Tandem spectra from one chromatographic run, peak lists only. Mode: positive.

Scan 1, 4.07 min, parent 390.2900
• 100.1117: 1000
• 101.0518: 43
• 121.1593: 65
• 123.0815: 359
• 137.1174: 17
• 141.1023: 27
• 153.0846: 34
• 155.1144: 60
• 158.8510: 20
• 174.1742: 83
• 177.1693: 16
• 181.1883: 31
• 198.1958: 28
• 215.1740: 23
• 231.2217: 17
• 241.1420: 32
• 244.1680: 19
• 255.2354: 32
• 256.3106: 18
• 273.2674: 20
• 291.0786: 575
• 306.2651: 66
• 313.2844: 25
• 316.2484: 33
• 319.2653: 17
• 327.1602: 23
• 332.1754: 22
• 337.2814: 35
• 344.1536: 32
• 345.3004: 20
• 348.3041: 18
• 355.3532: 107
• 358.1614: 39
• 372.3094: 263
• 373.2527: 338
• 382.3317: 17

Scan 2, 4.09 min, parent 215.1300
• 87.1184: 12
• 95.1184: 92
• 97.1131: 1000
• 98.0634: 10
• 109.1465: 38
• 112.0708: 13
• 115.0964: 39
• 116.1393: 124
• 123.0666: 506
• 127.1372: 38
• 137.1779: 65
• 138.1714: 362
• 139.1375: 109
• 140.1824: 50
• 141.1413: 82
• 142.1588: 15
• 153.1429: 50
• 156.1200: 604
• 157.0038: 133
• 158.0593: 29
• 159.1679: 69
• 163.2099: 21
• 168.1146: 18
• 170.1703: 11
• 171.1015: 14
• 173.2098: 13
• 181.1750: 152
• 182.2097: 171
• 183.1160: 12
• 187.0617: 11
• 196.2200: 23
• 197.2007: 253
• 198.2559: 102
• 198.9657: 12

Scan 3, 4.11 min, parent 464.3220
• 99.0035: 47
• 100.0852: 205
• 111.1101: 54
• 115.0584: 20
• 121.0912: 29
• 123.1261: 122
• 141.1402: 30
• 153.1055: 28
• 157.0751: 81
• 165.1382: 41
• 171.1593: 63
• 205.1249: 19
• 215.2756: 39
• 216.2313: 29
• 239.1519: 19
• 295.1864: 516
• 296.1398: 19
• 313.1916: 50
• 327.9295: 38
• 329.1446: 1000
• 333.1860: 25
• 334.3550: 30
• 347.2723: 158
• 364.0542: 25
• 365.2621: 91
• 376.2506: 23
• 390.0240: 28
• 405.1302: 24
• 406.1219: 21
• 420.3017: 22
• 421.4120: 21
• 446.2497: 512
• 447.1539: 533
• 448.4330: 19
• 453.3718: 21
• 455.7472: 100

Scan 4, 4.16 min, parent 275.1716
• 59.0760: 1000
• 144.1242: 13
• 167.0550: 18
• 171.2218: 12
• 177.2047: 11
• 179.1675: 16
• 185.2008: 21
• 189.2451: 15
• 200.2561: 11
• 201.1408: 14
• 204.1673: 12
• 215.2502: 54
• 217.2230: 24
• 229.2371: 35
• 233.0367: 27
• 239.1786: 42
• 240.1520: 221
• 240.8530: 23
• 243.1538: 10
• 258.1647: 851
• 259.7619: 14
• 275.1725: 51

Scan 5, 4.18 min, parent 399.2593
• 89.0885: 44
• 99.0891: 55
• 107.1428: 12
• 129.1623: 27
• 131.1178: 16
• 133.0337: 255
• 143.0874: 75
• 151.0709: 44
• 175.1551: 14
• 177.0907: 113
• 187.1247: 108
• 195.1767: 97
• 205.1656: 43
• 221.0898: 15
• 225.1770: 12
• 231.1690: 288
• 239.1316: 61
• 249.1710: 241
• 251.1812: 41
• 255.1771: 139
• 258.2318: 12
• 267.1573: 58
• 273.2315: 50
• 275.2573: 71
• 293.1833: 251
• 299.2306: 40
• 311.2038: 119
• 319.2252: 18
• 325.2095: 57
• 337.2962: 116
• 339.3256: 35
• 341.3230: 39
• 355.3522: 51
• 381.2974: 1000
• 382.3470: 41
• 390.8594: 13

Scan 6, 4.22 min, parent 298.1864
• 163.1215: 24
• 239.2285: 55
• 251.1628: 1000
• 252.0622: 12
• 253.1583: 313
• 263.2006: 11
• 268.2623: 33
• 280.2722: 48
• 281.1635: 122

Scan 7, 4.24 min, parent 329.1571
• 80.1124: 11
• 95.1257: 29
• 123.0983: 112
• 125.0193: 20
• 136.0396: 18
• 137.0571: 269
• 138.0198: 51
• 152.1054: 12
• 154.9869: 10
• 165.0854: 24
• 177.0616: 11
• 181.1716: 200
• 183.0568: 209
• 195.0984: 183
• 197.0981: 278
• 207.1766: 11
• 209.1122: 103
• 211.2476: 16
• 221.1724: 13
• 237.1222: 38
• 237.8595: 10
• 239.1031: 48
• 241.1741: 17
• 251.0808: 32
• 253.1422: 58
• 255.1244: 1000
• 255.8636: 19
• 269.1705: 34
• 270.2021: 13
• 271.1474: 37
• 293.2151: 22
• 297.0937: 37
• 311.2543: 99
• 312.3102: 237

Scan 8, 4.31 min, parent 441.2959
• 181.1879: 71
• 187.1894: 695
• 193.2349: 80
• 237.1403: 139
• 241.2473: 87
• 251.2093: 132
• 253.2970: 91
• 255.1006: 89
• 268.1683: 85
• 283.2807: 199
• 293.2260: 118
• 295.3404: 133
• 301.3689: 90
• 303.1234: 91
• 307.2886: 127
• 309.2951: 391
• 311.2584: 267
• 312.0789: 100
• 330.0668: 73
• 353.3410: 329
• 359.8264: 101
• 365.3219: 93
• 367.3054: 265
• 368.4180: 76
• 381.2915: 690
• 383.2819: 375
• 385.2785: 138
• 394.2900: 72
• 395.2320: 142
• 396.2507: 73
• 397.2272: 213
• 405.3179: 138
• 423.3364: 1000
• 424.3561: 340
• 425.4917: 74
• 432.7040: 310

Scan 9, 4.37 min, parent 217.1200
• 55.0666: 22
• 81.0430: 28
• 83.0320: 521
• 86.1143: 38
• 94.1258: 26
• 97.0834: 60
• 98.0726: 1000
• 105.1147: 28
• 111.1244: 118
• 113.0879: 706
• 116.1336: 22
• 117.1036: 22
• 123.1584: 163
• 127.1310: 35
• 129.0422: 45
• 137.0829: 47
• 138.1469: 487
• 140.1433: 26
• 149.0819: 48
• 149.9804: 23
• 153.1616: 175
• 155.0482: 831
• 156.1433: 610
• 158.0953: 111
• 161.1303: 44
• 169.1472: 24
• 170.1697: 156
• 172.1353: 248
• 173.1461: 153
• 175.1798: 161
• 176.0273: 240
• 181.1921: 78
• 187.1771: 778
• 189.1750: 137
• 199.2041: 707
• 200.1858: 174

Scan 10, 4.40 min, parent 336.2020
• 97.1198: 76
• 99.1114: 109
• 101.1249: 112
• 115.1304: 292
• 123.0118: 532
• 155.1694: 97
• 169.1364: 147
• 173.2050: 81
• 179.2241: 64
• 183.1819: 47
• 187.2195: 61
• 195.0703: 76
• 201.1812: 159
• 223.2305: 64
• 232.9966: 49
• 234.1273: 98
• 236.1444: 49
• 243.2076: 113
• 245.2752: 57
• 251.1336: 114
• 261.2593: 128
• 262.3011: 78
• 263.3306: 62
• 269.1909: 60
• 273.1681: 170
• 276.2175: 78
• 277.2448: 46
• 278.1779: 47
• 283.2963: 85
• 291.2766: 249
• 292.0179: 100
• 295.0741: 178
• 300.0790: 76
• 301.1718: 552
• 318.1846: 681
• 319.1833: 1000

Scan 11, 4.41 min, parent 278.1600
• 101.0806: 28
• 113.0558: 61
• 115.1315: 117
• 120.0619: 37
• 125.0837: 107
• 126.0612: 57
• 129.0702: 649
• 133.0818: 30
• 136.1110: 35
• 143.1424: 122
• 158.1702: 28
• 164.1992: 48
• 174.1801: 125
• 180.0978: 79
• 181.1679: 76
• 188.1263: 35
• 190.1792: 51
• 198.1306: 53
• 202.1701: 44
• 204.1187: 250
• 205.0710: 28
• 215.2192: 1000
• 216.2492: 49
• 217.1290: 45
• 218.1001: 124
• 218.9345: 50
• 220.2679: 198
• 230.1013: 42
• 232.1421: 114
• 235.1108: 32
• 243.1880: 198
• 246.1512: 31
• 250.1163: 41
• 260.1715: 902
• 261.0737: 486
• 261.8393: 51

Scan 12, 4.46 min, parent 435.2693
• 187.1055: 677
• 210.9650: 108
• 213.1179: 102
• 223.1285: 63
• 229.1191: 41
• 255.1378: 112
• 269.1440: 104
• 271.2043: 78
• 287.1761: 123
• 293.1591: 43
• 303.1676: 63
• 304.1681: 62
• 310.2484: 46
• 313.0997: 62
• 320.9465: 182
• 322.1278: 45
• 322.9818: 540
• 325.0003: 175
• 327.2897: 70
• 329.3337: 57
• 335.3733: 46
• 342.1849: 54
• 345.2471: 57
• 347.2245: 97
• 349.3135: 41
• 361.2186: 201
• 375.2708: 64
• 377.2535: 155
• 389.1178: 117
• 391.3150: 73
• 399.2715: 43
• 400.3581: 78
• 403.3066: 74
• 417.3513: 1000
• 418.3013: 217
• 426.8290: 237

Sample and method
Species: Homo sapiens
Acquired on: LTQ Orbitrap Velos
This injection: treatment: icMERS-CoV infection; extract: MPLEx chloroform/methanol, lipid phase; method: lipidomics, positive mode, LC-MS/MS, LTQ Orbitrap Velos; time: 12 h; material: primary human airway epithelial cells
Study: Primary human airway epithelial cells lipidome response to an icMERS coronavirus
